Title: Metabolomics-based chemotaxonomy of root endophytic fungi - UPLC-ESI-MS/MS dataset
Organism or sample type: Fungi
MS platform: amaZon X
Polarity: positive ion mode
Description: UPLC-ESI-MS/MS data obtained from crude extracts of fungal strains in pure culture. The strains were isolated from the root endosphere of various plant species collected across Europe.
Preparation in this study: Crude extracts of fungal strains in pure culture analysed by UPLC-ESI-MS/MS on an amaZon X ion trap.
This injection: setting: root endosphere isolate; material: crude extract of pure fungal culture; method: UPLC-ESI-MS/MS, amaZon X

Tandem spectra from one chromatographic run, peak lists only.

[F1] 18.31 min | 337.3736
+++ [over 33%]	189.040 205.068 249.012 267.031 293.836
++ [8 to 33%]	143.046 206.084 221.079 231.076
+ [up to 8%]	203.058 265.964 268.050 291.797 310.867

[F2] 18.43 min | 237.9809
+++ [over 33%]	206.060 217.919
++ [8 to 33%]	192.089 235.917
+ [up to 8%]	148.982 190.903 193.011 207.015 208.958 212.867 213.858 216.921 218.923 236.248

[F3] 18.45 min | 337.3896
+++ [over 33%]	143.074 189.059 205.077 267.029
++ [8 to 33%]	206.065 221.081 231.080 249.091 266.104 268.061 293.808
+ [up to 8%]	190.037 279.013 310.787

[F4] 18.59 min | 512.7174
+++ [over 33%]	471.072 472.786 484.761 485.716 486.348 488.859 489.668 490.322 491.754 492.080 492.515 492.922 494.669 505.106

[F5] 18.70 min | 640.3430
+++ [over 33%]	196.146 214.099 527.296 593.715
++ [8 to 33%]	197.161 215.140 427.229 528.275 592.724 594.742 612.295
+ [up to 8%]	492.680 595.596 615.493

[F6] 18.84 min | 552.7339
+++ [over 33%]	361.887
++ [8 to 33%]	359.867 362.842 476.021 490.180 491.250 492.044 492.527 493.347 494.159 494.699 505.971 523.328 523.621

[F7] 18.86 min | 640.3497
+++ [over 33%]	196.109 214.131 527.279 593.749
++ [8 to 33%]	197.100 215.114 427.217 528.246 528.680 592.767 594.729 612.268 613.250
+ [up to 8%]	597.378

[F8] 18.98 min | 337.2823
+++ [over 33%]	189.051 205.065 267.035
++ [8 to 33%]	143.050 206.059 221.074 231.039 249.032 268.094 293.832
+ [up to 8%]	190.072 250.037 266.049 291.841

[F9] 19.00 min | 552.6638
+++ [over 33%]	361.879
++ [8 to 33%]	362.914 464.196 466.207 467.266 473.487 490.143 491.701 492.128 494.175 496.163 507.197 523.668 523.978

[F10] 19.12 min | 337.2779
+++ [over 33%]	189.011 205.089 249.077 267.060
++ [8 to 33%]	143.023 190.077 206.024 221.103 231.037 268.073
+ [up to 8%]	232.127 250.066 269.038 318.836

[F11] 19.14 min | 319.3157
+++ [over 33%]	283.133 301.086
++ [8 to 33%]	231.001 249.019 257.064 266.987 284.084 297.753 302.105
+ [up to 8%]	216.999 233.120 265.108 266.059 295.834

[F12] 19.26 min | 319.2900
+++ [over 33%]	231.047 283.075 301.093
++ [8 to 33%]	249.034 266.982 284.141 297.740 302.108
+ [up to 8%]	169.009 187.003 217.030 219.010 250.001 257.264

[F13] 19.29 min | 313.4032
+++ [over 33%]	123.092 225.116 239.161 257.175 288.925
++ [8 to 33%]	107.022 111.110 163.084 179.178 210.928 277.162 283.897 286.894 294.147

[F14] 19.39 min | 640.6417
+++ [over 33%]	196.121 214.088 527.243
++ [8 to 33%]	186.139 197.097 427.339 613.367
+ [up to 8%]	214.993 428.206 445.045 528.193 572.487 612.274 632.366

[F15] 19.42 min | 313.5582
+++ [over 33%]	141.959 253.964 257.176 282.975 287.056 296.287
++ [8 to 33%]	102.083 110.053 125.964 151.131 153.147 179.998 193.116 297.301
